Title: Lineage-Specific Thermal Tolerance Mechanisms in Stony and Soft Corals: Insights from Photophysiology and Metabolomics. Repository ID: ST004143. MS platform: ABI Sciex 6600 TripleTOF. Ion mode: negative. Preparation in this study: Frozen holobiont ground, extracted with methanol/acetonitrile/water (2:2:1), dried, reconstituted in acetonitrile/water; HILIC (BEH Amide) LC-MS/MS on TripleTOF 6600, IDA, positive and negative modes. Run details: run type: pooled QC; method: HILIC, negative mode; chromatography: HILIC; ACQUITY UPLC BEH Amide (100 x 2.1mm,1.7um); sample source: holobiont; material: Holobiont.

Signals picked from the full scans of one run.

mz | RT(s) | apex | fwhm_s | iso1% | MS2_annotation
1017.579 | 152 | 2.3e5 | 9 | 61 |
979.519 | 153 | 4.4e4 | 5 | 61 |
967.521 | 154 | 3.3e6 | 4 | 53 |
965.504 | 154 | 5.0e5 | 4 | 57 |
931.542 | 154 | 1.5e5 | 10 | 59 |
387.086 | 155 | 4.4e4 | 4 | 19 |
945.533 | 156 | 6.6e5 | 4 | 54 |
943.516 | 156 | 3.6e5 | 4 | 51 |
951.575 | 156 | 6.6e4 | 4 | 43 |
555.284 | 156 | 1.3e6 | 4 | 30 |
134.048 | 156 | 1.3e6 | 8 | 7 |
941.502 | 156 | 1.9e5 | 4 | 58 |
279.038 | 156 | 6.7e4 | 6 | 10 |
1163.476 | 157 | 6.7e4 | 3 | 72 |
643.161 | 157 | 4.8e6 | 4 | 50 |
667.204 | 157 | 1.5e5 | 3 | 59 |
923.548 | 157 | 1.2e5 | 4 | 46 |
925.560 | 157 | 1.2e5 | 4 | 48 |
742.237 | 157 | 9.2e4 | 3 | 58 |
919.518 | 157 | 8.1e4 | 4 | 50 |
921.529 | 157 | 6.8e4 | 4 | 54 |
778.215 | 157 | 6.6e4 | 3 | 61 |
607.183 | 157 | 6.0e4 | 4 | 64 |
897.533 | 159 | 8.7e4 | 3 | 49 |
1025.523 | 160 | 6.1e4 | 4 | 63 |
527.252 | 161 | 7.6e4 | 3 | 27 |
373.071 | 161 | 5.5e4 | 5 | 18 |
287.124 | 162 | 5.3e4 | 4 | 14 |
555.284 | 165 | 8.5e5 | 3 | 29 |
369.144 | 165 | 5.5e4 | 4 | 20 |
130.889 | 166 | 1.1e5 | 18 | 11 |
128.892 | 166 | 9.3e4 | 18 | 13 |
645.143 | 167 | 7.6e4 | 3 | 52 |
678.414 | 169 | 1.3e5 | 4 | 43 |
659.151 | 175 | 1.3e5 | 4 | 51 |
657.138 | 175 | 5.8e4 | 4 | 50 |
596.336 | 176 | 2.7e6 | 4 | 35 |
546.343 | 176 | 1.9e5 | 5 | 35 |
620.380 | 176 | 1.4e5 | 4 | 40 |
692.256 | 176 | 4.9e4 | 4 | 41 |
542.335 | 176 | 4.4e4 | 4 | 28 |
671.512 | 177 | 8.2e4 | 4 | 43 |
602.301 | 177 | 5.7e4 | 5 | 37 |
657.498 | 179 | 6.7e5 | 6 | 40 |
570.320 | 179 | 1.9e5 | 4 | 32 |
751.420 | 179 | 4.6e4 | 5 | 50 |
913.581 | 179 | 1.8e5 | 4 | 57 |
911.564 | 180 | 4.8e4 | 4 | 51 |
464.314 | 181 | 2.6e6 | 4 | 25 | C23H47NO6P-
558.234 | 181 | 9.3e4 | 5 | 35 |
929.634 | 181 | 4.4e4 | 3 | 41 | C46H95N2O12P2-
462.298 | 181 | 7.0e5 | 4 | 26 | C23H45NO6P-
204.051 | 181 | 8.9e4 | 3 | - | C7H10NO6-
901.604 | 181 | 4.9e4 | 3 | 43 | C44H91N2O12P2-
524.334 | 182 | 8.5e4 | 3 | 30 |
450.297 | 182 | 8.4e4 | 4 | 24 | C22H45NO6P-
530.300 | 182 | 7.7e4 | 4 | 34 |
586.363 | 182 | 6.7e4 | 3 | 30 |
558.331 | 182 | 2.9e5 | 3 | 32 |
530.204 | 182 | 5.6e4 | 4 | 38 |
991.466 | 183 | 1.1e5 | 3 | 60 |
989.464 | 183 | 9.0e4 | 2 | 68 |
436.283 | 184 | 3.5e6 | 4 | 24 | C21H43NO6P-
873.572 | 184 | 1.3e5 | 3 | 45 |
959.645 | 184 | 7.3e4 | 4 | 55 |
594.271 | 184 | 4.9e4 | 3 | 20 |
518.278 | 184 | 4.4e4 | 2 | 35 |
582.377 | 185 | 9.1e5 | 3 | 33 |
508.339 | 185 | 8.8e4 | 4 | 27 |
596.427 | 185 | 6.5e4 | 4 | 33 |
229.002 | 186 | 5.0e4 | 3 | 8 |
273.055 | 186 | 2.2e5 | 3 | 14 |
641.503 | 187 | 2.2e5 | 4 | 41 |
544.351 | 187 | 4.8e4 | 6 | 31 |
673.493 | 188 | 1.4e5 | 5 | 42 |
554.347 | 188 | 2.0e6 | 4 | 29 |
568.398 | 188 | 1.8e6 | 4 | 31 |
494.360 | 188 | 1.6e5 | 4 | 25 |
1063.730 | 188 | 6.7e4 | 3 | 57 |
566.380 | 189 | 2.6e5 | 4 | 34 |
1049.744 | 189 | 5.9e4 | 2 | 46 |
1035.701 | 189 | 5.5e4 | 3 | 51 |
480.309 | 189 | 5.6e5 | 5 | 27 |
246.044 | 189 | 9.3e4 | 8 | 12 | C9H12NO5S-
168.066 | 189 | 7.2e4 | 5 | 11 | C8H10NO3-
202.053 | 189 | 7.0e4 | 6 | 10 |
961.662 | 189 | 4.7e4 | 3 | 52 |
939.511 | 190 | 1.2e5 | 6 | 59 |
975.488 | 190 | 1.2e5 | 5 | 59 |
727.395 | 190 | 4.8e4 | 4 | 39 |
478.293 | 191 | 7.8e4 | 4 | 28 |
516.321 | 191 | 7.1e4 | 4 | 26 |
540.367 | 191 | 5.8e6 | 4 | 29 |
1021.720 | 191 | 2.6e5 | 3 | 56 |
543.356 | 191 | 1.0e5 | 4 | - |
682.378 | 191 | 1.0e5 | 4 | 47 |
947.682 | 191 | 8.9e4 | 4 | 50 |
698.355 | 191 | 8.4e4 | 4 | 32 |
264.054 | 191 | 5.8e4 | 4 | 12 | C9H14NO6S-
466.330 | 192 | 1.3e6 | 5 | 28 |
1002.505 | 193 | 7.6e4 | 2 | 51 |
464.313 | 194 | 2.5e5 | 4 | 28 |
438.299 | 196 | 6.6e5 | 4 | 24 |
245.078 | 203 | 2.1e5 | 3 | 11 | C9H13N2O6-
155.002 | 203 | 6.1e4 | 3 | 4 | C3H7O5S-
733.365 | 207 | 2.0e5 | 4 | 47 |
673.344 | 207 | 2.0e5 | 5 | 37 |
151.026 | 207 | 1.3e5 | 6 | 9 |
736.341 | 207 | 1.0e5 | 5 | 41 |
709.320 | 207 | 6.5e4 | 5 | 39 |
201.026 | 207 | 2.1e5 | 60 | - |
359.014 | 207 | 5.2e4 | 49 | - |
243.044 | 208 | 4.4e4 | 3 | 13 | C9H11N2O4S-
776.508 | 218 | 7.0e4 | 3 | 44 |
189.040 | 220 | 8.7e4 | 4 | 8 | C7H9O6-
572.298 | 221 | 6.1e4 | 5 | 33 |
647.317 | 223 | 5.9e4 | 4 | 36 |
217.003 | 224 | 2.5e5 | 59 | - |
229.131 | 224 | 6.5e4 | 3 | 13 |
231.062 | 229 | 5.8e4 | 5 | 10 |
152.039 | 230 | 2.0e5 | 5 | 6 |
524.297 | 230 | 1.1e5 | 4 | 28 |
226.075 | 230 | 1.0e5 | 5 | 11 |
256.085 | 230 | 5.3e4 | 6 | 12 |
599.319 | 234 | 1.2e5 | 3 | 33 |
248.974 | 244 | 4.9e5 | 79 | - |
359.014 | 258 | 4.9e4 | 11 | 24 |
130.088 | 261 | 4.2e5 | 7 | 7 |
176.092 | 262 | 1.6e5 | 4 | 8 |
878.567 | 262 | 9.4e4 | 4 | 46 |
761.488 | 262 | 7.7e4 | 2 | 38 |
527.329 | 262 | 5.8e4 | 4 | 26 |
293.171 | 262 | 4.9e4 | 4 | 14 |
644.407 | 262 | 4.6e4 | 4 | 36 |
995.645 | 262 | 4.5e4 | 3 | 56 |
217.003 | 268 | 3.1e5 | 22 | 9 |
201.026 | 268 | 2.7e5 | 24 | 19 |
359.014 | 269 | 6.9e4 | 15 | 26 |
374.992 | 270 | 5.0e4 | 16 | 13 |
283.129 | 272 | 8.0e4 | 5 | 15 |
154.018 | 282 | 1.4e5 | 4 | 5 | C3H8NO4S-
268.997 | 284 | 8.7e4 | 3 | 9 |
367.105 | 285 | 5.6e4 | 8 | 16 |
253.093 | 293 | 7.7e4 | 5 | 11 | C9H17O8-
667.138 | 298 | 6.7e4 | 4 | 25 |
244.083 | 319 | 8.1e5 | 3 | 11 | C10H14NO6-
489.172 | 319 | 6.3e4 | 2 | 23 |
156.991 | 327 | 1.5e5 | 6 | 5 |
236.862 | 327 | 7.8e4 | 10 | 2 |
294.903 | 327 | 4.9e4 | 6 | 6 |
587.183 | 333 | 1.3e5 | 4 | 25 |
308.099 | 344 | 1.2e5 | 3 | 13 | C11H18NO9-
337.078 | 348 | 1.2e5 | 3 | 14 | C12H17O11-
243.099 | 349 | 9.3e4 | 4 | 13 |
295.006 | 349 | 5.2e4 | 4 | 11 | C8H11N2O6S2-
317.056 | 350 | 8.9e5 | 3 | 10 | C9H17O10S-
341.109 | 353 | 4.5e4 | 4 | 14 |
188.939 | 354 | 4.9e4 | 4 | - |
270.942 | 355 | 5.2e4 | 4 | 5 |
286.974 | 356 | 8.7e4 | 6 | 6 |
434.948 | 356 | 8.1e4 | 4 | 10 |
352.946 | 356 | 6.8e4 | 4 | 8 |
204.970 | 356 | 5.6e4 | 5 | 3 |
622.915 | 356 | 5.0e4 | 6 | 13 |
638.946 | 357 | 6.4e4 | 10 | - |
704.919 | 357 | 6.0e4 | 9 | 16 |
450.979 | 357 | 1.5e5 | 11 | 9 |
720.949 | 357 | 6.5e4 | 9 | - |
786.922 | 358 | 7.3e4 | 9 | 19 |
181.009 | 359 | 9.0e4 | 11 | - |
410.987 | 360 | 6.3e5 | 9 | - |
492.989 | 360 | 4.9e5 | 9 | 13 |
328.984 | 360 | 2.8e5 | 10 | 8 |
762.960 | 360 | 2.7e5 | 7 | 21 |
263.012 | 360 | 2.6e5 | 9 | 6 |
721.958 | 360 | 1.1e5 | 6 | 19 |
868.924 | 360 | 1.0e5 | 7 | - |
884.957 | 360 | 1.0e5 | 7 | 78 |
802.953 | 360 | 8.8e4 | 7 | - |
647.970 | 360 | 5.6e4 | 6 | - |
897.945 | 360 | 5.2e4 | 4 | 21 |
1048.961 | 360 | 5.0e4 | 6 | 74 |
551.032 | 361 | 1.3e6 | 5 | 17 |
469.029 | 361 | 1.2e6 | 5 | 15 |
633.035 | 361 | 1.0e6 | 5 | 20 |
574.993 | 361 | 6.8e5 | 7 | 16 |
656.996 | 361 | 6.2e5 | 7 | 19 |
739.000 | 361 | 6.0e5 | 6 | 22 |
345.016 | 361 | 5.7e5 | 9 | 9 |
821.003 | 361 | 4.7e5 | 5 | 25 |
427.018 | 361 | 3.7e5 | 7 | 10 |
797.041 | 361 | 3.3e5 | 4 | 25 |
903.006 | 361 | 3.3e5 | 5 | 26 |
926.967 | 361 | 2.6e5 | 5 | 21 |
680.957 | 361 | 2.5e5 | 7 | 18 |
778.992 | 361 | 2.2e5 | 7 | 37 |
985.009 | 361 | 2.1e5 | 4 | 30 |
1008.970 | 361 | 1.8e5 | 5 | 27 |
860.993 | 361 | 1.4e5 | 6 | 41 |
1090.972 | 361 | 1.3e5 | 5 | 30 |
